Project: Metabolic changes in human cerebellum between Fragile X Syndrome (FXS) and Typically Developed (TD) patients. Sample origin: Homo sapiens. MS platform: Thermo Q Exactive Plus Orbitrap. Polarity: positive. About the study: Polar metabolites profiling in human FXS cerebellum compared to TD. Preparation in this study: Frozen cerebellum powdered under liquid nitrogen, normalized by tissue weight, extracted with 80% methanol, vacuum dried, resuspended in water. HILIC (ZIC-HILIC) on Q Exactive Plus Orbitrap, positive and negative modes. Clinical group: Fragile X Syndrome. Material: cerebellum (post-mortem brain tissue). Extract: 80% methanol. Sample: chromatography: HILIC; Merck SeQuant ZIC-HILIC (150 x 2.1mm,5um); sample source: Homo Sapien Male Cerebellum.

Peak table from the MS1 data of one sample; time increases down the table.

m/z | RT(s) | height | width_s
258.145 | 562 | 2.5e4 | 6
253.023 | 562 | 2.3e4 | 10
255.064 | 563 | 8.3e4 | 12
620.100 | 563 | 5.2e4 | 9
250.927 | 563 | 3.2e4 | 28
155.118 | 563 | 2.9e4 | 37
194.154 | 563 | 2.3e4 | 9
285.181 | 563 | 2.2e4 | 7
123.041 | 565 | 3.0e5 | 42
237.163 | 565 | 1.1e5 | 40
144.927 | 565 | 7.0e4 | 22
88.078 | 565 | 6.9e4 | 15
297.153 | 565 | 4.2e4 | 18
319.161 | 565 | 3.8e4 | 16
765.381 | 565 | 3.2e4 | 13
156.158 | 565 | 2.9e4 | 12
171.100 | 565 | 2.8e4 | 9
89.073 | 565 | 2.3e4 | 16
200.128 | 565 | 2.2e4 | 18
213.123 | 565 | 2.1e4 | 16
164.092 | 565 | 2.0e4 | 12
152.107 | 565 | 1.8e4 | 16
298.101 | 566 | 9.9e4 | 13
252.049 | 566 | 5.7e4 | 34
191.103 | 566 | 4.5e4 | 12
134.081 | 566 | 4.4e4 | 10
284.085 | 566 | 4.2e4 | 32
263.148 | 566 | 3.6e4 | 10
313.127 | 566 | 2.3e4 | 15
140.996 | 566 | 2.0e4 | 12
344.085 | 566 | 1.9e4 | 6
212.087 | 568 | 1.1e5 | 60
191.066 | 568 | 7.3e4 | 15
159.989 | 568 | 4.0e4 | 78
490.251 | 568 | 3.4e4 | 9
112.095 | 568 | 3.3e4 | 123
125.107 | 568 | 3.3e4 | 111
180.102 | 568 | 3.0e4 | 10
368.425 | 568 | 2.6e4 | 22
226.116 | 569 | 6.5e4 | 10
263.013 | 569 | 5.3e4 | 12
337.977 | 569 | 4.2e4 | 12
296.951 | 569 | 3.1e4 | 13
140.107 | 569 | 3.1e4 | 16
247.165 | 569 | 2.5e4 | 12
277.139 | 570 | 8.9e4 | 12
279.999 | 570 | 8.7e4 | 15
473.238 | 570 | 6.1e4 | 10
314.075 | 570 | 5.9e4 | 10
207.972 | 570 | 3.9e4 | 12
319.172 | 570 | 3.8e4 | 31
242.090 | 570 | 2.9e4 | 10
262.950 | 570 | 2.8e4 | 12
305.146 | 570 | 2.4e4 | 7
488.358 | 570 | 2.3e4 | 15
213.048 | 570 | 2.1e4 | 7
187.071 | 572 | 1.3e5 | 13
248.124 | 572 | 1.0e5 | 13
415.222 | 572 | 7.8e4 | 13
349.054 | 572 | 7.8e4 | 12
486.259 | 572 | 4.8e4 | 9
259.920 | 572 | 2.9e4 | 12
97.040 | 572 | 2.9e4 | 31
147.055 | 572 | 2.9e4 | 32
300.059 | 572 | 2.7e4 | 12
227.064 | 572 | 2.5e4 | 9
375.096 | 572 | 2.5e4 | 9
305.027 | 573 | 2.1e5 | 10
238.972 | 573 | 1.6e5 | 12
445.233 | 573 | 1.4e5 | 10
201.964 | 573 | 9.0e4 | 15
120.966 | 573 | 8.6e4 | 13
256.127 | 573 | 8.2e4 | 12
338.965 | 573 | 7.9e4 | 10
424.064 | 573 | 6.6e4 | 10
239.970 | 573 | 5.7e4 | 12
205.035 | 573 | 5.6e4 | 15
360.947 | 573 | 5.4e4 | 10
353.114 | 573 | 5.2e4 | 15
238.963 | 573 | 5.0e4 | 12
278.135 | 573 | 4.9e4 | 9
312.178 | 573 | 4.2e4 | 12
88.073 | 573 | 3.7e4 | 89
342.983 | 573 | 3.5e4 | 6
340.960 | 573 | 3.3e4 | 9
268.103 | 573 | 3.1e4 | 12
150.091 | 573 | 2.9e4 | 25
276.130 | 573 | 2.7e4 | 16
119.090 | 573 | 2.6e4 | 10
160.181 | 573 | 2.5e4 | 26
112.018 | 573 | 2.5e4 | 10
233.144 | 575 | 1.8e5 | 18
185.990 | 575 | 1.6e5 | 16
179.982 | 575 | 1.1e5 | 13
327.009 | 575 | 9.5e4 | 12
240.968 | 575 | 5.5e4 | 12
220.004 | 575 | 4.1e4 | 15
223.941 | 575 | 3.7e4 | 10
281.995 | 575 | 3.6e4 | 9
205.022 | 575 | 3.5e4 | 10
479.984 | 575 | 3.4e4 | 7
364.065 | 575 | 3.3e4 | 10
119.957 | 575 | 2.2e4 | 16
610.184 | 575 | 2.2e4 | 16
260.954 | 576 | 7.2e4 | 13
443.228 | 576 | 5.8e4 | 12
136.087 | 576 | 2.5e4 | 13
162.112 | 576 | 2.3e4 | 10
360.199 | 576 | 2.2e4 | 7
291.166 | 578 | 5.5e4 | 12
187.108 | 578 | 4.4e4 | 28
471.329 | 578 | 4.2e4 | 12
520.772 | 578 | 4.0e4 | 20
274.274 | 578 | 3.6e4 | 162
162.076 | 578 | 3.4e4 | 10
273.048 | 578 | 2.3e4 | 9
257.074 | 579 | 5.8e4 | 16
308.000 | 579 | 5.0e4 | 13
134.081 | 579 | 3.4e4 | 13
161.128 | 581 | 1.9e5 | 13
126.091 | 581 | 6.1e4 | 20
143.118 | 581 | 5.2e4 | 15
270.148 | 581 | 4.6e4 | 16
230.102 | 581 | 4.6e4 | 9
458.216 | 581 | 4.1e4 | 10
130.123 | 581 | 4.1e4 | 13
398.265 | 581 | 3.4e4 | 9
117.066 | 581 | 2.9e4 | 12
285.181 | 581 | 2.9e4 | 20
235.092 | 582 | 2.9e5 | 22
333.169 | 582 | 2.3e5 | 29
221.077 | 582 | 2.1e5 | 12
306.005 | 582 | 1.2e5 | 13
219.134 | 582 | 7.3e4 | 10
283.967 | 582 | 4.6e4 | 6
225.196 | 582 | 4.1e4 | 93
218.125 | 582 | 4.0e4 | 6
356.949 | 582 | 3.8e4 | 15
243.059 | 582 | 3.4e4 | 6
276.983 | 582 | 3.1e4 | 15
139.087 | 582 | 2.4e4 | 13
144.102 | 584 | 1.8e5 | 10
217.082 | 584 | 1.6e5 | 10
209.059 | 584 | 9.5e4 | 12
344.085 | 584 | 7.8e4 | 13
140.082 | 584 | 5.5e4 | 133
403.132 | 584 | 5.3e4 | 19
270.070 | 584 | 4.4e4 | 10
247.140 | 584 | 4.1e4 | 7
157.080 | 584 | 4.1e4 | 13
157.097 | 584 | 2.5e4 | 20
262.103 | 585 | 2.6e5 | 12
104.103 | 585 | 2.0e5 | 13
248.088 | 585 | 1.2e5 | 12
203.053 | 585 | 8.7e4 | 12
335.931 | 585 | 7.7e4 | 20
357.055 | 585 | 7.4e4 | 12
104.097 | 585 | 7.2e4 | 16
244.093 | 585 | 6.6e4 | 10
338.076 | 585 | 6.0e4 | 9
380.131 | 585 | 5.9e4 | 10
280.012 | 585 | 5.1e4 | 10
434.939 | 585 | 4.2e4 | 10
172.112 | 585 | 3.1e4 | 56
171.077 | 585 | 3.0e4 | 13
75.056 | 585 | 3.0e4 | 18
297.242 | 585 | 2.6e4 | 19
223.075 | 587 | 1.6e5 | 10
244.171 | 587 | 1.3e5 | 29
334.967 | 587 | 1.3e5 | 15
375.993 | 587 | 5.8e4 | 12
156.102 | 587 | 3.9e4 | 60
154.087 | 587 | 3.7e4 | 94
98.072 | 587 | 3.3e4 | 202
239.106 | 587 | 3.0e4 | 53
234.185 | 587 | 2.8e4 | 70
141.102 | 587 | 2.7e4 | 28
322.016 | 587 | 2.5e4 | 9
147.079 | 587 | 2.3e4 | 12
432.944 | 588 | 1.2e5 | 10
278.017 | 588 | 1.0e5 | 15
278.994 | 588 | 9.2e4 | 13
109.029 | 588 | 5.9e4 | 12
244.067 | 588 | 4.6e4 | 10
149.064 | 588 | 3.7e4 | 10
216.123 | 588 | 3.5e4 | 35
200.201 | 588 | 3.2e4 | 35
244.191 | 588 | 3.1e4 | 53
166.086 | 588 | 2.8e4 | 9
153.091 | 588 | 2.7e4 | 9
149.060 | 588 | 2.6e4 | 12
262.140 | 589 | 2.7e5 | 15
216.087 | 589 | 2.4e5 | 10
283.019 | 589 | 7.7e4 | 18
336.962 | 589 | 5.2e4 | 12
306.095 | 589 | 5.0e4 | 18
454.926 | 589 | 4.5e4 | 15
232.170 | 589 | 4.5e4 | 111
301.017 | 589 | 4.1e4 | 13
381.150 | 589 | 4.1e4 | 10
